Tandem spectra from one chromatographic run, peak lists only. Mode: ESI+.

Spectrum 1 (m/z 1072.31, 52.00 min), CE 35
strong (>30%): 355.12 429.00 502.91 1036.48 1037.59
medium (5-30%): 341.06 371.06 430.13 444.99 576.71

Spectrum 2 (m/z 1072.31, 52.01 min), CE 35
strong (>30%): 498.48 1037.39 1038.04 1038.73
medium (5-30%): 355.16 445.33 496.35 497.44 499.37 502.96

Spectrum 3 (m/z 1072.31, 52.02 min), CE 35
strong (>30%): 496.42 497.44 1036.55
medium (5-30%): 354.93 419.41 420.40 428.96 503.22 819.63 1053.57

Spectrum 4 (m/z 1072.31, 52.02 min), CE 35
strong (>30%): 498.38 499.54 637.66 777.43 901.96 928.95 958.02 968.92 1030.00 1039.38

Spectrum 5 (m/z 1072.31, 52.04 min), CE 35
strong (>30%): 355.09 429.02 502.95 1036.53 1037.70
medium (5-30%): 341.17 356.22 370.99 430.11 444.98

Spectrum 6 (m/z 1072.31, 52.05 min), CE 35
strong (>30%): 496.40 497.44
medium (5-30%): 355.06 419.66 420.52 429.00 502.99 1025.88 1036.18 1036.84

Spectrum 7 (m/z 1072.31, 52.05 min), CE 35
strong (>30%): 1037.58 1038.60
medium (5-30%): 355.11 429.06 497.31 498.34 502.75 503.57 795.68 1055.96

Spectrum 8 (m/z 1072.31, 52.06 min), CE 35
strong (>30%): 499.60 797.33 818.74 819.52 870.42 1030.68 1039.18 1042.19 1056.79 1057.98

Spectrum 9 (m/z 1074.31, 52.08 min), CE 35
strong (>30%): 355.14 429.07 502.96 1036.55 1037.61
medium (5-30%): 356.13 370.98 430.08 445.01 503.99

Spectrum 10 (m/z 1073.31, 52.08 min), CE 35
strong (>30%): 496.37 497.51 498.54
medium (5-30%): 333.49 420.47 445.76 782.46 1037.70 1055.00 1055.82

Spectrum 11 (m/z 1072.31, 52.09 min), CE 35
strong (>30%): 496.40 497.51
medium (5-30%): 355.11 419.40 420.48 428.99 503.05 1036.40 1054.10
weak (<5%): 977.82

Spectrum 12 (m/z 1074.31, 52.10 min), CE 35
strong (>30%): 498.63 704.73 733.63 750.84 783.38 819.55 903.76 933.81 1039.66 1056.10

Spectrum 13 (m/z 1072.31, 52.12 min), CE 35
strong (>30%): 355.13 428.98 502.94 1036.56 1037.61
medium (5-30%): 356.10 430.00 444.97 503.97 1038.66

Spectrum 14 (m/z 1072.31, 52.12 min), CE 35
strong (>30%): 496.45 497.44 498.48
medium (5-30%): 405.44 419.29 623.38 793.60 970.72 1037.63 1055.91

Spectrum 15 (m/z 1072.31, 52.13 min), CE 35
strong (>30%): 496.44 497.42 1036.38
medium (5-30%): 355.13 370.92 419.52 429.15 503.10 1053.88
weak (<5%): 445.10

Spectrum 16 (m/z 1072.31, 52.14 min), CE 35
strong (>30%): 587.36 637.77 767.98 769.58 959.17 1038.30 1039.28 1039.95 1056.50 1058.01

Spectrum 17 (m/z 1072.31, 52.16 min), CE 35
strong (>30%): 355.15 429.06 502.98 1036.56 1037.68
medium (5-30%): 341.03 356.14 370.98 444.96 576.76

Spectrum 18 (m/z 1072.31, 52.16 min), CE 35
strong (>30%): 1037.60 1038.64
medium (5-30%): 355.18 428.93 496.55 497.66 499.33 503.02 1013.76 1036.93

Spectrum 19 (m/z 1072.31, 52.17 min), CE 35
strong (>30%): 496.47 497.51 1036.06
medium (5-30%): 355.21 419.41 420.40 518.94 984.17 1036.75
weak (<5%): 444.92

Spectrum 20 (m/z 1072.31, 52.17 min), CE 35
strong (>30%): 733.70 751.99 767.45 889.84 1012.74 1014.86 1039.31 1039.92 1056.75 1057.67

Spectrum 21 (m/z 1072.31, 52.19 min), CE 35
strong (>30%): 355.11 429.02 503.01 1036.64 1037.74
medium (5-30%): 356.12 371.01 430.11 445.00 1035.76

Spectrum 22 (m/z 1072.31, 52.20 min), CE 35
strong (>30%): 496.42 497.38
medium (5-30%): 419.36 420.62 498.66 987.38 1011.09 1027.67 1054.94 1055.60

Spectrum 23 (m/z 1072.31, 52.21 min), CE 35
strong (>30%): 496.39 497.53 1036.41
medium (5-30%): 355.17 419.27 420.42 428.96 503.16 1011.61 1053.80

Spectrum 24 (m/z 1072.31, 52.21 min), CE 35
strong (>30%): 499.38 797.51 1039.37 1057.44
medium (5-30%): 497.58 769.92 780.29 793.77 1014.01 1040.12

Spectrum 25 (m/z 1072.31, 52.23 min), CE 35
strong (>30%): 355.20 428.99 503.03 1036.55
medium (5-30%): 325.14 341.09 371.11 444.95 496.44 576.74

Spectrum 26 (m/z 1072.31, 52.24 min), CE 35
strong (>30%): 496.48 497.51 498.45
medium (5-30%): 370.57 420.36 421.37 758.41 1027.92 1037.51 1055.59

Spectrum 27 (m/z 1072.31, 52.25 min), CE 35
strong (>30%): 1037.63 1038.78
medium (5-30%): 355.15 429.05 498.56 499.34 503.83 985.33 1015.90 1055.71

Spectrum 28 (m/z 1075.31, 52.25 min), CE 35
strong (>30%): 498.61 787.76 857.02 886.51 889.88 1028.81 1039.61 1056.93 1057.69 1075.02

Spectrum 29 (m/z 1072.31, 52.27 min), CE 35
strong (>30%): 355.15 429.04 502.98 1036.19 1036.85
medium (5-30%): 341.05 371.03 445.01 496.41 576.87

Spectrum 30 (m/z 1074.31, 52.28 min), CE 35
strong (>30%): 496.60 498.40 1037.01 1037.96 1038.66 1055.57
medium (5-30%): 355.16 429.08 795.53 1056.72

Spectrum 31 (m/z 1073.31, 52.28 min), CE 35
strong (>30%): 420.40 496.41 497.44 498.59 983.22 1037.61
medium (5-30%): 419.45 747.15 817.94 1027.14

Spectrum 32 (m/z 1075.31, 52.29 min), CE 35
strong (>30%): 795.63 819.54 915.99 1014.94 1038.60 1039.55 1040.36 1057.27 1075.10
medium (5-30%): 497.48

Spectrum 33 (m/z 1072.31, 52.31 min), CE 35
strong (>30%): 355.07 429.02 502.90 1036.61 1037.58
medium (5-30%): 341.09 356.16 371.00 445.03 576.67

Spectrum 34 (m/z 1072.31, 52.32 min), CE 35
strong (>30%): 496.51 497.47 1036.55
medium (5-30%): 341.13 355.15 419.36 420.51 429.14 444.98 503.05

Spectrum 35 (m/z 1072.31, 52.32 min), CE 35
strong (>30%): 429.09 1037.62
medium (5-30%): 355.27 356.08 430.12 498.64 503.05 1013.58 1036.98 1038.61

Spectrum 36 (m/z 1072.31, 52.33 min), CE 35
strong (>30%): 751.93 767.65 769.56 796.50 797.80 817.34 818.86 916.32 1039.68 1057.24

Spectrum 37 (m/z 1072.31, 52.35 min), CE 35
strong (>30%): 355.20 429.08 502.97 1036.56
medium (5-30%): 325.13 341.13 370.99 444.98 496.44 576.40

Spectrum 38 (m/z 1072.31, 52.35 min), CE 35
strong (>30%): 496.49 497.60 498.61 1037.80
medium (5-30%): 420.45 747.32 776.39 817.62 1037.00 1055.95

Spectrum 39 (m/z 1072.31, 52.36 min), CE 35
strong (>30%): 356.13 497.47 498.48 748.59 987.68 1027.84 1036.95 1037.60 1038.68 1055.86

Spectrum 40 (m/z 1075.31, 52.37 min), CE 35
strong (>30%): 497.54 535.38 610.49 791.10 797.34 817.37 863.61 945.15 1000.89 1056.68

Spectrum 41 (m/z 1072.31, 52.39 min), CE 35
strong (>30%): 355.11 429.02 502.96 1036.53
medium (5-30%): 325.22 341.15 370.94 445.03 496.46 1035.61

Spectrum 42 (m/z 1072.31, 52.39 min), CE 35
strong (>30%): 496.63 497.53 498.59 747.45 957.95 1037.58 1054.81
medium (5-30%): 480.81 650.66 1055.64

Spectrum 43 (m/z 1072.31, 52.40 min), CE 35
strong (>30%): 1037.50 1038.82
medium (5-30%): 355.19 428.95 445.05 497.57 503.93 577.44 795.58 1038.13

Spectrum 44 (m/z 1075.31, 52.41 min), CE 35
strong (>30%): 356.21 385.39 497.79 503.17 533.46 542.16 790.97 819.61 1039.53
medium (5-30%): 1000.61

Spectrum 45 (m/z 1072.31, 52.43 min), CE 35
strong (>30%): 355.17 429.07 502.93 1036.58
medium (5-30%): 325.13 341.06 371.07 444.97 496.36 576.84

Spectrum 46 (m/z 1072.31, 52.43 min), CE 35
strong (>30%): 419.45 428.95 496.48 497.36 498.50 984.86 1036.20 1037.41
medium (5-30%): 355.15 1012.77

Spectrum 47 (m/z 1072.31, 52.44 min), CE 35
strong (>30%): 1037.42 1038.35
medium (5-30%): 355.23 428.88 429.95 445.39 499.50 502.91 779.57 1055.83

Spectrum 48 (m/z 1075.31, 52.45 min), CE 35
strong (>30%): 762.06 779.62 796.98 864.61 989.80 1039.28 1057.17
medium (5-30%): 381.07 769.48 781.51

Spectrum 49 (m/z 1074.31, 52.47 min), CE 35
strong (>30%): 355.14 429.07 502.94 1036.64 1037.65
medium (5-30%): 341.07 356.17 430.02 445.02 1038.67

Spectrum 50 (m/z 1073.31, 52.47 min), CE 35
strong (>30%): 496.60 497.42 498.33 1036.32 1037.00 1037.82
medium (5-30%): 355.02 355.98 817.72 987.62

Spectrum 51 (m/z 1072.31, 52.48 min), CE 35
strong (>30%): 496.48 497.54 1036.28
medium (5-30%): 355.04 419.39 429.06 503.00 576.66 883.97 1025.68

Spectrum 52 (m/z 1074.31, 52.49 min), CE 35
strong (>30%): 795.78 1039.55 1056.53
medium (5-30%): 429.31 463.29 602.12 767.66 880.83 998.14 1038.60

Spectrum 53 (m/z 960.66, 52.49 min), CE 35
strong (>30%): 618.93 619.54 680.87 681.59 682.44 771.10 896.35 901.76 927.91 942.88

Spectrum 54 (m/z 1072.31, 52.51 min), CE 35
strong (>30%): 355.05 429.01 503.00 1036.07 1036.74 1037.73
medium (5-30%): 341.16 370.95 430.06 444.97

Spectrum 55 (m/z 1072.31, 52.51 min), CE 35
strong (>30%): 1037.33 1038.27
medium (5-30%): 355.11 356.15 429.11 497.47 797.47 813.75 1055.78 1056.90

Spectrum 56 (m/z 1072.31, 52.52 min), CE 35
strong (>30%): 355.18 496.54 497.57 1036.08
medium (5-30%): 419.49 429.09 502.78 1020.16 1036.78 1053.83

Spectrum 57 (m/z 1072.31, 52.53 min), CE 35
strong (>30%): 543.48 563.36 651.59 735.78 777.32 797.67 1014.49 1038.52 1039.68 1058.06

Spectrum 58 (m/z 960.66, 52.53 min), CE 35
strong (>30%): 647.59 681.48 682.42 941.92 943.01
medium (5-30%): 649.49 666.84 745.51 870.44 915.67

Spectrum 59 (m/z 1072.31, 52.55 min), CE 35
strong (>30%): 355.06 429.02 502.91 1036.55 1037.70
medium (5-30%): 341.06 356.14 370.96 444.97 576.55

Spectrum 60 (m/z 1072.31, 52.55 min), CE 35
strong (>30%): 355.10 496.44 497.61 1036.59
medium (5-30%): 419.23 420.29 429.03 502.83 1035.93 1053.83

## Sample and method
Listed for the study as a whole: Medicago truncatula, blank sample
Acquired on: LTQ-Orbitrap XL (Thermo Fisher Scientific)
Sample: treatment: 13C-labeled; cultivar: Jemalong A17; tissue: shoot; organism: Medicago truncatula
Dataset: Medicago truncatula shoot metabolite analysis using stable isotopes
